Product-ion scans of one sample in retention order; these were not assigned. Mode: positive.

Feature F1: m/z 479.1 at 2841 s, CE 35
317.1 999
435.2 125

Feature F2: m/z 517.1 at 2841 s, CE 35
499.2 999
498.6 124
443.3 64
337.1 64
471.2 45
363.1 42
473.3 40

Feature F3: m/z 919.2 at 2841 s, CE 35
287.0 999
288.1 232

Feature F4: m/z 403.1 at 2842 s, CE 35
226.9 999
209.0 330
217.0 223
199.0 66
385.3 54
341.2 43

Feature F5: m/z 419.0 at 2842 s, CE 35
242.9 999
355.2 841
400.3 767
337.4 638
211.3 594
386.1 466
409.8 451
224.8 391
401.1 381
373.2 338
372.6 333
314.9 287
315.9 269
354.4 230
402.2 217
377.5 201
229.8 188
356.1 182
232.9 164
387.2 160
333.3 151
403.3 144

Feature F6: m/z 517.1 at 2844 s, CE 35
499.2 999
508.4 58
331.3 52
430.5 47
471.4 45

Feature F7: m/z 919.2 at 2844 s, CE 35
287.1 999
288.1 287

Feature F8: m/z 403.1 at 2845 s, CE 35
227.0 999
209.0 312
217.0 199
199.0 84
385.2 47

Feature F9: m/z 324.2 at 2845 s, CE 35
268.1 999
177.0 304
306.0 143

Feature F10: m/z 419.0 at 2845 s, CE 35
355.2 999
401.2 739
400.2 537
242.9 308
337.1 294
211.0 276
386.2 233
373.0 219
383.0 214
386.9 183
335.6 175
232.9 169
315.9 168
305.3 161
377.9 136
381.9 132
225.0 131
409.2 119
356.3 110
374.2 108
188.9 105
320.1 105

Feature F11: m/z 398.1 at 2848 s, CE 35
195.0 999
177.0 133
380.2 103
380.9 59

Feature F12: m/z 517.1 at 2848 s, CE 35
499.2 999
396.1 60
337.2 50
486.6 49
431.2 42

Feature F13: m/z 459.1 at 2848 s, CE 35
441.1 999
253.3 633
423.2 440
405.0 224
415.1 198
403.0 181
377.0 172
371.1 166
277.2 162
397.6 148
176.9 98
191.1 88
392.7 78
333.3 71
339.0 69
282.2 64
414.2 58
244.9 53
211.0 49
369.4 46
222.1 44
318.9 43

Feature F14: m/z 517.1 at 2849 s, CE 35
473.0 999
500.2 996
225.1 599
496.4 145
509.5 133
390.1 108
326.1 105
490.3 103
317.4 80
470.1 76
175.2 71
279.0 66
270.1 65
340.2 64
247.9 56
234.9 54
395.2 52
207.1 49
434.9 46
471.6 45
251.0 44
310.4 41

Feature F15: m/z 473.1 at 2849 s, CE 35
225.1 999
455.2 126
207.1 72
221.0 59
179.1 55
432.7 44
275.1 41

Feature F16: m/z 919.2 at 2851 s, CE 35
287.0 999

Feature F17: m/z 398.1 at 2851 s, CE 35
194.9 999
380.4 201
177.0 142
379.6 108

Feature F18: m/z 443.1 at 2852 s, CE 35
195.1 999
399.2 75
425.2 54
176.9 49
148.9 48
231.0 42
303.2 41

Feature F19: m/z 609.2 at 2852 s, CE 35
591.1 999
545.2 550
573.3 333
524.4 293
566.2 278
539.5 272
563.9 262
592.1 252
472.9 224
279.2 208
429.0 208
541.4 175
357.0 162
313.3 146
555.2 141
448.2 135
538.5 135
347.2 135
507.4 134
415.3 130
207.1 126
585.2 122

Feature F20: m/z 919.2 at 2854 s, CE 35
287.0 999

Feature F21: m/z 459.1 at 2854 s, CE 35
441.1 999
277.1 566
415.2 322
442.2 309
253.2 236
423.2 198
405.2 190
207.3 186
309.4 182
362.5 141
203.0 120
398.5 118
400.5 116
303.3 114
319.1 105
235.1 87
449.9 79
205.3 79
387.4 74
318.5 70
279.2 70
421.9 67

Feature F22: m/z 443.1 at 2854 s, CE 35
195.0 999
425.1 213
424.4 66
177.1 57
407.1 51
399.2 49
337.3 45

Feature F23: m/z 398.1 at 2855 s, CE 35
194.9 999
380.5 372
379.8 172
176.9 138

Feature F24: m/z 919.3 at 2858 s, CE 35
287.0 999

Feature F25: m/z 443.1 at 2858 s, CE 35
195.0 999
425.3 207
399.4 126
177.0 121
265.2 93
397.1 79
303.3 78
398.8 63
238.9 49
250.2 47
408.1 47
368.8 47
362.3 43
349.3 42

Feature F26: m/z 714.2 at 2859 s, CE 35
433.3 999
337.1 766
695.4 434
271.9 405
381.5 334
615.5 316
354.8 246
389.0 234
549.4 233
679.2 233
584.1 220
374.8 210
678.1 188
625.6 187
499.3 175
553.4 169
447.4 157
552.0 151
516.7 150
533.1 146
640.9 130
399.6 125

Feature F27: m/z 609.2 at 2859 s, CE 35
590.9 999
591.9 294
359.2 237
589.1 224
419.3 204
563.2 186
527.9 186
570.6 179
575.8 175
309.5 141
526.9 140
283.1 137
599.6 124
261.3 117
549.1 115
573.1 114
411.5 113
275.1 110
264.7 103
361.2 99
315.1 92
477.3 89

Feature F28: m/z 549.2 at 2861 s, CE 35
531.1 999
513.2 322
501.1 188
503.2 175
433.2 142
459.2 112
343.2 110
505.2 97
517.0 89
499.2 81
487.2 72
387.0 70
317.2 57
425.3 51
477.1 47

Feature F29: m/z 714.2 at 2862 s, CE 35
434.2 999
433.4 937
695.0 819
516.6 817
673.3 654
534.4 638
499.1 634
337.0 532
517.2 446
670.1 409
468.2 378
696.0 336
669.2 328
515.6 327
368.1 280
584.4 278
606.5 262
273.2 240
569.6 239
546.4 235
678.8 231
566.4 228

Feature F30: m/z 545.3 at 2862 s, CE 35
526.9 999
296.8 738
508.8 576
260.8 382
278.8 286
243.0 220
383.3 210
490.9 175
185.1 153
473.3 153
225.1 150
429.1 129
501.4 103
482.6 87
398.4 80
455.0 79
259.2 73
239.3 73
518.5 71
365.2 60
522.1 60
333.0 59

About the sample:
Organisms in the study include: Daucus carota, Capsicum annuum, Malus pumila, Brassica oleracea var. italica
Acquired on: LTQ-FT (Thermo Fisher Scientific)
This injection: organism: Daucus carota; isolate: KDRI2022_SE62_KP004; tissue: root
Title: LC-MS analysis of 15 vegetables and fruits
